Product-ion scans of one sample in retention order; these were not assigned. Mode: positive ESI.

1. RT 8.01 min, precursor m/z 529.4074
strong (>30%): 529.4079
medium (5-30%): 184.8901
weak (<5%): 215.1576 325.0512 329.2394 407.0326 143.1488 122.1040 169.0832 337.1181 412.2487 161.1331

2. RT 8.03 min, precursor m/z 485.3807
strong (>30%): 485.3811
medium (5-30%): 188.1492 149.1118
weak (<5%): 483.3242 245.1527 184.8890 190.0938 218.0726 201.1216 206.8852 319.1159 373.2004 192.0228 349.3259

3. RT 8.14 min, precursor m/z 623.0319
strong (>30%): 540.0056 623.0307 477.9883 558.0174
medium (5-30%): 393.9704 475.9932 455.9864 415.9734 413.9763 331.9539 541.0095 351.9610 289.9430 329.9556 457.9862 290.9256 478.9821
weak (<5%): 269.9367 353.9545 333.9461 311.9493 291.9389 287.9484 395.9669 125.9913 349.9669

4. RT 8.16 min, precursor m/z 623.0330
strong (>30%): 540.0068 623.0323 477.9888 558.0150
medium (5-30%): 475.9931 393.9690 455.9866 413.9749 415.9736 331.9517 541.0085 351.9598 289.9428 373.9639
weak (<5%): 269.9359 457.9860 395.9607 478.9857 559.0214 309.9526

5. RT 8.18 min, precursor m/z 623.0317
strong (>30%): 540.0064 623.0333 477.9889 558.0170
medium (5-30%): 393.9702 475.9933 455.9878 415.9714 413.9763 331.9539 541.0119 289.9411 351.9614 457.9800 353.9527 395.9643 478.9893 125.9925
weak (<5%): 290.9267 247.9327 291.9387 245.9362 373.9626

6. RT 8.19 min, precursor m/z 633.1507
strong (>30%): 633.1502
medium (5-30%): 357.0655 361.0187 223.0593 225.0596 358.0643 355.0763 287.0150 301.0638 227.0360 299.0652
weak (<5%): 411.3451 286.0157 449.2186 234.1320 285.0140 201.1288 284.8253 228.0277 224.0420 293.2123 369.2286 239.1443 463.2675 286.8268 156.0928 184.8812 356.0790 359.0299 138.1049 291.0076

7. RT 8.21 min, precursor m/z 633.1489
strong (>30%): 633.1515
medium (5-30%): 357.0667 225.0467 301.0580 223.0640 300.0592 285.0027 356.0665 287.0087 355.0673 224.0615 299.0604 227.0398 358.0718 226.0476
weak (<5%): 361.0202 286.0087 359.0237 288.0039 362.0260 371.0954 375.0793 228.0463 289.0027 360.0192 169.0556 168.0582 167.0526 373.0927 299.0279 268.9885 305.0170 207.0342 284.8159 302.0541 173.1287

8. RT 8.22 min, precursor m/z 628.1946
strong (>30%): 355.0714 299.0605 285.0103 223.0633 225.0438 300.0638 359.0269
medium (5-30%): 356.0690 167.0561 226.0375 266.9995 303.0133 357.0748 149.0458 281.0497 224.0611 360.0234 301.0599 286.0207 361.0215 371.1040 283.0284 341.0161 430.0864 268.0031 342.9957 162.9056 626.0530 287.0016 239.0946 302.0623 626.3673 339.0332
weak (<5%): 418.9920 286.9729 284.9423

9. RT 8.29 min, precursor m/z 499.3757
strong (>30%): 499.3755
medium (5-30%): 184.8854 271.8721 175.1535 140.0245 123.0693 241.1947
weak (<5%): 285.2509 385.2270 496.3013

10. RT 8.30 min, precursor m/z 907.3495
strong (>30%): 907.3568
medium (5-30%): 342.7771 268.8206 463.2893 737.4532 224.0255 302.8246 361.1976 903.5536 202.0818 551.3857 232.8925 343.1292
weak (<5%): 862.2747 261.1180 383.1821 374.8459

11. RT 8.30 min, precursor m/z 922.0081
strong (>30%): 922.0135
medium (5-30%): 789.9902 232.9879 790.9719 463.2742
weak (<5%): 421.1360 434.2505 373.1940 476.4202 592.2684 201.1247 191.1784

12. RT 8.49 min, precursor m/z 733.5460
strong (>30%): 733.5446
medium (5-30%): 184.0737 153.1260 301.1811 337.2301
weak (<5%): 731.4199 509.4105 198.9807 344.2047 391.2917 635.4504 135.1124 480.2122 645.8835 269.1487 300.1869

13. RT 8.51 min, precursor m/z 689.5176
strong (>30%): 689.5186
medium (5-30%): 190.8998
weak (<5%): 353.2678 687.5023 410.9457 379.3270 184.8973 123.0570 312.2638 164.0387 188.1042 531.3893 221.1309 293.1222 177.0459 188.9149 208.9639 389.2871 401.1092 519.3801 413.2697

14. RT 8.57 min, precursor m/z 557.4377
strong (>30%): 557.4364
medium (5-30%): 285.0075 121.1029 198.9681 219.0591 462.1797 498.2586 284.8268 148.1211 223.0988 99.0457 195.1392

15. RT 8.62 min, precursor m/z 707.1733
strong (>30%): 707.1681
medium (5-30%): 357.0664 355.0683 359.0313 356.0675
weak (<5%): 223.0615 224.0662 361.0247 301.0527 287.0089 358.0644 285.0101 431.0874 299.0567 225.0588 360.0221 362.0234 373.0841 225.0422 167.0516 372.0969 149.0410 430.0789 281.0497 495.2654 95.0888 286.0188 283.0397 233.1624 114.0938 283.1225 551.3434 300.0773 185.0462 341.0204 273.1333

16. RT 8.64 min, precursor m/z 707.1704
strong (>30%): 707.1691
medium (5-30%): 357.0659 356.0699 361.0275 355.0700 301.0586 299.0611
weak (<5%): 223.0629 359.0280 225.0532 360.0307 286.0054 285.0102 227.0403 167.0549 362.0212 224.0654 287.0116 302.0602 358.0759 341.0125 282.0537 267.9993 300.0527 432.0918 363.0217 226.0468 431.1086 303.0213 372.1053 374.1014 240.0947 168.0496 266.9983 289.0239 360.0707

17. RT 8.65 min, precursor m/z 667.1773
strong (>30%): 359.0310 622.0265 225.0448
medium (5-30%): 239.0928 355.0733 360.0354 299.0586 285.0094 281.0487 167.0561 341.0143 558.0307 284.8140 168.0546 223.0847 226.0466 343.0118 311.2979 623.0253 286.9984 227.0367 297.2045 149.0453 413.9789 301.0594 621.6818 268.0578 429.0923 147.0665 137.0986 150.0501 306.0396 196.1664 250.1727 338.1707 366.1935

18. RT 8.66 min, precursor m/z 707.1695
strong (>30%): 707.1688
medium (5-30%): 355.0735 225.0569 361.0193 284.8138 285.0123 301.0590 359.0259 227.0413 300.0576 224.0550 223.0600 303.0256
weak (<5%): 107.9708 299.0579 360.0410 226.0458 356.0668 493.0798 363.0256 206.8756 375.0737 436.2794 188.1491 343.0208 225.0094 287.0227 429.3657 666.2985 443.3119 253.1063 359.0777 704.3710 331.2538 349.1615 283.1176

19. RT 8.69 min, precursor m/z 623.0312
strong (>30%): 540.0020 623.0280 477.9846 558.0115
medium (5-30%): 475.9903 393.9669 455.9841 413.9726 415.9689 331.9526 541.0081 351.9561 289.9393 457.9793 373.9613 125.9898 395.9604 478.9836 287.9444
weak (<5%): 559.0178 391.9680 269.9348 329.9544 333.9484 291.9342 353.9505

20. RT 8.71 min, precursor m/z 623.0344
strong (>30%): 540.0038 623.0292 477.9852 558.0139
medium (5-30%): 393.9676 475.9916 455.9852 415.9706 413.9750 541.0031 331.9516 351.9573 289.9423 353.9530 457.9750 478.9832 559.0131 395.9670 287.9461
weak (<5%): 125.9913 290.9292 291.9384 373.9648 391.9708 311.9462 269.9310 416.9610

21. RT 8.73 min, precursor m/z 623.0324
strong (>30%): 540.0055 623.0324 477.9890 558.0165
medium (5-30%): 393.9713 455.9859 475.9922 413.9762 415.9727 331.9516 541.0106 351.9610 289.9433 290.9284 457.9762 329.9562
weak (<5%): 287.9474 333.9498 395.9668 311.9431 291.9396 478.9810 353.9548 204.9730 274.9303 125.9913 373.9615

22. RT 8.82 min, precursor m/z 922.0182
strong (>30%): 922.0100
medium (5-30%): 284.8165 190.9118 789.9882 263.1592 519.3029
weak (<5%): 441.3033 733.3820 677.9833 226.8762 469.3478 755.0645 405.1689 359.2759 638.4197 148.0002 362.0435 132.1017 213.9740 289.9726 255.1263 185.1340 269.8745 175.1459 181.9534 701.9693

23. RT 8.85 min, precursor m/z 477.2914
strong (>30%): 253.0417 309.1034
medium (5-30%): 365.1686 254.0466 271.0507 310.0989 147.1173
weak (<5%): 366.1676 327.1094

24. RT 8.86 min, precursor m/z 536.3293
strong (>30%): 309.1033 253.0407 365.1664
medium (5-30%): 366.1705 421.2308 310.1071 254.0426 282.2771 147.1164 499.2769 271.0533 327.1190
weak (<5%): 367.1709

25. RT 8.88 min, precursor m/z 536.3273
strong (>30%): 253.0430 309.1054 365.1679
medium (5-30%): 282.2772 366.1623 254.0440 310.1153 499.2864 421.2336 271.0534 299.3022 253.0007 225.0389 283.2917
weak (<5%): 327.1140 336.8056 318.7985 367.1667 147.1151

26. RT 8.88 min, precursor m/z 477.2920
strong (>30%): 253.0424 309.1055
medium (5-30%): 147.1151 365.1700 271.0530 365.0793 309.0615 254.0473 177.0093
weak (<5%): 327.1171 121.0635

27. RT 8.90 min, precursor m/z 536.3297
strong (>30%): 309.1046 253.0417 365.1657 282.2814
medium (5-30%): 283.2825 254.0412 281.2918 299.3050 310.1090 317.8008 381.7947 282.2309 444.7992 109.0655
weak (<5%): 149.0282 336.8303 421.2354 176.9588 499.2774 366.1687 285.0057 379.7793 413.4075 517.3305 176.1011 267.0729 294.0648 216.1053 113.1333 259.1311 278.8784 415.8105

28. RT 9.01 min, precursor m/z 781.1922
strong (>30%): 781.1861
medium (5-30%): 355.0689 223.0623 301.0636 356.0690 359.0287 299.0671 357.0684 300.0609 285.0090 373.0853 360.0333 361.0287 227.0474 362.0210 372.0978
weak (<5%): 287.0029 303.0310 297.0994 167.0592 268.9953 184.0738 431.1002 302.0676 358.0688 149.0683 283.0587 286.0076 448.1342 226.0468 341.0332 168.0535 123.0727 154.0919 163.0196 224.0632

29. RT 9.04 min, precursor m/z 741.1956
strong (>30%): 299.0614 359.0285 167.0554 239.0966 300.0618 225.0408
medium (5-30%): 415.0334 149.0454 344.9782 355.0753 360.0278 341.0145 281.0505 361.0280 285.0058 345.9800 240.0974 301.0587 416.0366 168.0554 226.0432 221.0886
weak (<5%): 283.0525 356.0698 227.0356 241.0930 169.0546 358.9789 342.9980

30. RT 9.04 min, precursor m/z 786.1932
strong (>30%): 783.1846 784.1901 782.1813
medium (5-30%): 786.1981 184.0707 284.8152 101.0744 102.0755 190.9071 318.9813 784.5993 195.0056 784.0634 560.4684 783.5715 124.1205 293.1398 587.5142 186.0744 453.2211 628.4532
weak (<5%): 289.8742 398.9920 489.2184

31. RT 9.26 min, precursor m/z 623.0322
strong (>30%): 540.0046 623.0308 477.9882 558.0173
medium (5-30%): 475.9931 393.9730 455.9862 413.9762 415.9722 351.9589 331.9536 541.0040 289.9450 125.9912 353.9552 269.9351 248.9790 290.9276 478.9913
weak (<5%): 373.9670 457.9764 559.0202 333.9509 391.9734 291.9365 371.9665 287.9489

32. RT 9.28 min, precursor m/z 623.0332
strong (>30%): 540.0063 623.0331 477.9880 558.0161
medium (5-30%): 393.9691 455.9878 475.9937 415.9737 413.9776 331.9522 541.0120 457.9854 289.9404 329.9571 351.9621 274.9322 395.9654 478.9886 291.9455
weak (<5%): 416.9567 125.9921 290.9261 353.9561 287.9485 245.9382

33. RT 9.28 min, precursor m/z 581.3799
strong (>30%): 581.3796 463.2826
medium (5-30%): 464.2838 203.1438 282.2696 221.1549
weak (<5%): 280.2635 243.1360 350.0251 310.3133 121.0975 284.8078 357.1412 547.2212 196.8620 271.0589 132.9793 189.1624 563.3179 264.0008 409.2066 578.6710 189.1087 285.0929 550.1394 220.1748

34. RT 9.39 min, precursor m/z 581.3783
strong (>30%): 581.3782 243.1343
medium (5-30%): 463.2745 464.2797 244.1405
weak (<5%): 162.9046 465.2887 282.2797 129.1276 190.9010 195.0551 245.1502 209.0867 123.0395 167.0875 238.2644 352.1791 117.0693 225.0720 143.0934 513.2460 149.1249 309.2060 463.2356

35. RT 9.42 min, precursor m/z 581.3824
strong (>30%): 243.1329
medium (5-30%): 463.2742 464.2673 244.1399 137.1343 310.2958 282.2756 250.0707 165.1147 181.0772 245.0796 313.2818 413.0868 499.2637 203.1381 291.1532 409.2124 355.1312 184.8515
weak (<5%): 252.1795 195.1289 218.1626 238.0528 158.9680 190.1089 283.2792 317.0011 300.3120

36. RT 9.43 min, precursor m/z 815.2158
strong (>30%): 355.0688 239.0937 299.0613 225.0431 167.0591 359.0247
medium (5-30%): 356.0684 285.0072 281.0508 373.0821 300.0623 360.0274 415.0341 240.0986 149.0436 357.0652 301.0630 418.9939 361.0304 344.9793 241.0963 267.0067 343.0112 239.0609 226.0425 221.0854 223.0638 400.9832 416.0315 283.0449 420.0056 417.0219 168.0583 381.2917 358.0714 147.0657

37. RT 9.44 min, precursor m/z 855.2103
strong (>30%): 855.2098 355.0686 357.0688
medium (5-30%): 356.0688 299.0606 300.0613 301.0591 359.0242 285.0088 358.0615 360.0252 223.0623 286.0087 431.0926 373.1024 190.8963 225.0434 226.0607 372.0931 297.0799 430.0938 433.0792 224.0579
weak (<5%): 374.0941 167.0568 281.0446 287.0069 685.4495 361.0169 449.1270 240.0976 371.0960 445.1204 283.0411 303.0201 359.0653

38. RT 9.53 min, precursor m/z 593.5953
strong (>30%): 310.3099
medium (5-30%): 309.3259 311.3145 327.3391
weak (<5%): 282.2824 190.9041

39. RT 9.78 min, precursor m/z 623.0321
strong (>30%): 540.0063 623.0326 477.9907 558.0175
medium (5-30%): 455.9868 475.9921 393.9684 413.9735 415.9688 541.0078 478.9883 331.9540 289.9407 125.9908 287.9462 329.9569 353.9498 395.9665 373.9624 457.9801 394.9654 311.9494 290.9261 559.0116 351.9637 414.9655 290.0012 191.9567 248.9781
weak (<5%): 371.9637 267.9447 292.9285 495.9999 349.9635 333.9492 291.9396

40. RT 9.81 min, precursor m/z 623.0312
strong (>30%): 540.0028 623.0352 477.9897 558.0127
medium (5-30%): 475.9992 393.9755 455.9872 415.9706 289.9451 413.9773 457.9780 269.9345 541.0059 331.9523 351.9579 395.9638 290.0068 329.9586 352.9391 125.9917 353.9570 477.9370 243.9386 291.9349 333.9467 373.9730 352.0296 290.9239
weak (<5%): 557.9540 265.9427 354.9334 391.9718 416.9534

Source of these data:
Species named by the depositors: Coral
MS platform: Q Exactive
Study: Coral Organelles
Accession: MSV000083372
